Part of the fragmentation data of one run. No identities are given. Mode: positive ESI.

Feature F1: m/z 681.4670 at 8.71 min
m/z | Abund
--- | ---
680.4614 | 599
681.4641 | 999

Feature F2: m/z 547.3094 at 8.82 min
m/z | Abund
--- | ---
547.3068 | 999

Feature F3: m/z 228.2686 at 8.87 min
m/z | Abund
--- | ---
227.0844 | 115
227.9990 | 636
228.0948 | 999
228.2677 | 308

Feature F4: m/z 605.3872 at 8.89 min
m/z | Abund
--- | ---
605.3853 | 999

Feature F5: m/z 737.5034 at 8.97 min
m/z | Abund
--- | ---
737.5003 | 999

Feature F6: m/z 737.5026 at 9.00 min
m/z | Abund
--- | ---
737.4999 | 999

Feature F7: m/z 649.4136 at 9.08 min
m/z | Abund
--- | ---
649.4117 | 999

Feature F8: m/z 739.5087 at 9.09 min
m/z | Abund
--- | ---
456.8180 | 6
739.5057 | 999

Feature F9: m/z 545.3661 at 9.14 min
m/z | Abund
--- | ---
503.3175 | 7
545.3645 | 999

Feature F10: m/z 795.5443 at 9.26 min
m/z | Abund
--- | ---
795.5411 | 999

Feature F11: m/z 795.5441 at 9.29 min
m/z | Abund
--- | ---
795.5412 | 999

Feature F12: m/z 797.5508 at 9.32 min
m/z | Abund
--- | ---
795.5413 | 847
797.5415 | 999

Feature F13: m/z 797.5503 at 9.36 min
m/z | Abund
--- | ---
795.5399 | 999

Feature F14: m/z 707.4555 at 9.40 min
m/z | Abund
--- | ---
87.7492 | 37
156.9865 | 37
613.0040 | 35
707.4510 | 999

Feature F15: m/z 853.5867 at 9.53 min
m/z | Abund
--- | ---
853.5827 | 999

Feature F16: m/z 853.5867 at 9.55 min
m/z | Abund
--- | ---
853.5819 | 999
853.7861 | 30

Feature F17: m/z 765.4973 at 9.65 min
m/z | Abund
--- | ---
765.4921 | 999

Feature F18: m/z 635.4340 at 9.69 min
m/z | Abund
--- | ---
634.4241 | 21
635.4316 | 999

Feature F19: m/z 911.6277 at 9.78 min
m/z | Abund
--- | ---
911.6241 | 999
911.8499 | 31

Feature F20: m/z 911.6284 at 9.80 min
m/z | Abund
--- | ---
911.6233 | 999
911.7736 | 52
911.8489 | 41

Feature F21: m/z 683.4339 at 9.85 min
m/z | Abund
--- | ---
683.4312 | 999

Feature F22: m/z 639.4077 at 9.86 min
m/z | Abund
--- | ---
639.4052 | 999

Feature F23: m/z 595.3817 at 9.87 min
m/z | Abund
--- | ---
595.3789 | 999

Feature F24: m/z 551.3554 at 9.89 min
m/z | Abund
--- | ---
551.3533 | 999

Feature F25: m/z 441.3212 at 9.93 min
m/z | Abund
--- | ---
85.8724 | 334
89.0590 | 999
100.9920 | 367
121.0639 | 985
133.0845 | 892
134.0261 | 377
146.1715 | 361
152.9710 | 339
185.1754 | 402
271.0047 | 401
310.1691 | 414
409.3534 | 414

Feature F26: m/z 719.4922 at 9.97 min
m/z | Abund
--- | ---
719.4885 | 999

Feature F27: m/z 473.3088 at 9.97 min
m/z | Abund
--- | ---
473.1873 | 28
473.2237 | 76
473.2550 | 101
473.3573 | 999

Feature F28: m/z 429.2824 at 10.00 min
m/z | Abund
--- | ---
429.2754 | 999
429.3180 | 241

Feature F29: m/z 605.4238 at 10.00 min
m/z | Abund
--- | ---
605.4212 | 999

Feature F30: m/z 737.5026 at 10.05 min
m/z | Abund
--- | ---
164.0071 | 5
737.5000 | 999

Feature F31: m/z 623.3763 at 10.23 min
m/z | Abund
--- | ---
623.3735 | 999

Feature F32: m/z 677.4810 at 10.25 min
m/z | Abund
--- | ---
677.4782 | 999
677.5765 | 32
677.6210 | 31

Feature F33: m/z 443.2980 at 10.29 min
m/z | Abund
--- | ---
443.2927 | 317
443.3401 | 999

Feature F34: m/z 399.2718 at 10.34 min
m/z | Abund
--- | ---
367.2654 | 5
399.2691 | 999

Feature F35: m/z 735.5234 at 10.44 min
m/z | Abund
--- | ---
735.5199 | 999

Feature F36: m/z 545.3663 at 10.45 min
m/z | Abund
--- | ---
545.3581 | 999

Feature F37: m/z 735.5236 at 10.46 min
m/z | Abund
--- | ---
735.5205 | 999

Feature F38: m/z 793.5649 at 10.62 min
m/z | Abund
--- | ---
793.5617 | 999
793.6846 | 43
793.7449 | 39

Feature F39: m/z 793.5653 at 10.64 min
m/z | Abund
--- | ---
793.5618 | 999

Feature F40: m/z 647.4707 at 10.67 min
m/z | Abund
--- | ---
647.4679 | 999

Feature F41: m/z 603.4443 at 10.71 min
m/z | Abund
--- | ---
603.4421 | 999

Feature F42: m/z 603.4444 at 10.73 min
m/z | Abund
--- | ---
603.4419 | 999

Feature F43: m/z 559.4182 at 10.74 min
m/z | Abund
--- | ---
559.4165 | 999
559.5250 | 28

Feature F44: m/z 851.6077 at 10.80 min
m/z | Abund
--- | ---
851.6030 | 999
851.8068 | 32

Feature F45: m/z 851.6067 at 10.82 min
m/z | Abund
--- | ---
851.6033 | 999

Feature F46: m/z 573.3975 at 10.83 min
m/z | Abund
--- | ---
573.3950 | 999

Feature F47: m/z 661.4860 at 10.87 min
m/z | Abund
--- | ---
661.4835 | 999
661.6227 | 30

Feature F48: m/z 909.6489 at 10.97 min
m/z | Abund
--- | ---
909.6445 | 999
909.7967 | 29
909.8696 | 34

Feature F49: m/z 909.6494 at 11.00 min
m/z | Abund
--- | ---
909.6434 | 999
909.7951 | 40
909.8680 | 37

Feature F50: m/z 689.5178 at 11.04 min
m/z | Abund
--- | ---
185.0245 | 5
689.5146 | 999

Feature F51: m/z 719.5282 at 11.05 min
m/z | Abund
--- | ---
719.5254 | 999

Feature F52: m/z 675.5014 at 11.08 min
m/z | Abund
--- | ---
675.4993 | 999

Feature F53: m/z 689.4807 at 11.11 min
m/z | Abund
--- | ---
689.4780 | 999

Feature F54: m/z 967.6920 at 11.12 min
m/z | Abund
--- | ---
967.6865 | 999
967.8607 | 31
967.9318 | 35

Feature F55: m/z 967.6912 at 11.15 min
m/z | Abund
--- | ---
967.6854 | 999
967.8508 | 45
967.9312 | 44

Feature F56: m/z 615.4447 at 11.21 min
m/z | Abund
--- | ---
615.4413 | 999

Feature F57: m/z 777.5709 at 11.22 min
m/z | Abund
--- | ---
777.5670 | 999
777.6895 | 29

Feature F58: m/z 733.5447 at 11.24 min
m/z | Abund
--- | ---
733.5414 | 999
733.7032 | 29

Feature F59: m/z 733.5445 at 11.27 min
m/z | Abund
--- | ---
733.5411 | 999

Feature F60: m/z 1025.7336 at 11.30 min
m/z | Abund
--- | ---
1025.7274 | 999
1025.9951 | 32

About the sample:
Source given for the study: environmental samples
Instrument: LTQ Orbitrap Elite
Site: Tijuana River
Setting: river water (Tijuana River)
Extract: PPL solid-phase extraction
Method: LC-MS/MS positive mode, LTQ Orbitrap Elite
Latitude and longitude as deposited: 32.55 N, 117.08 W
Material: seawater or river water
Project: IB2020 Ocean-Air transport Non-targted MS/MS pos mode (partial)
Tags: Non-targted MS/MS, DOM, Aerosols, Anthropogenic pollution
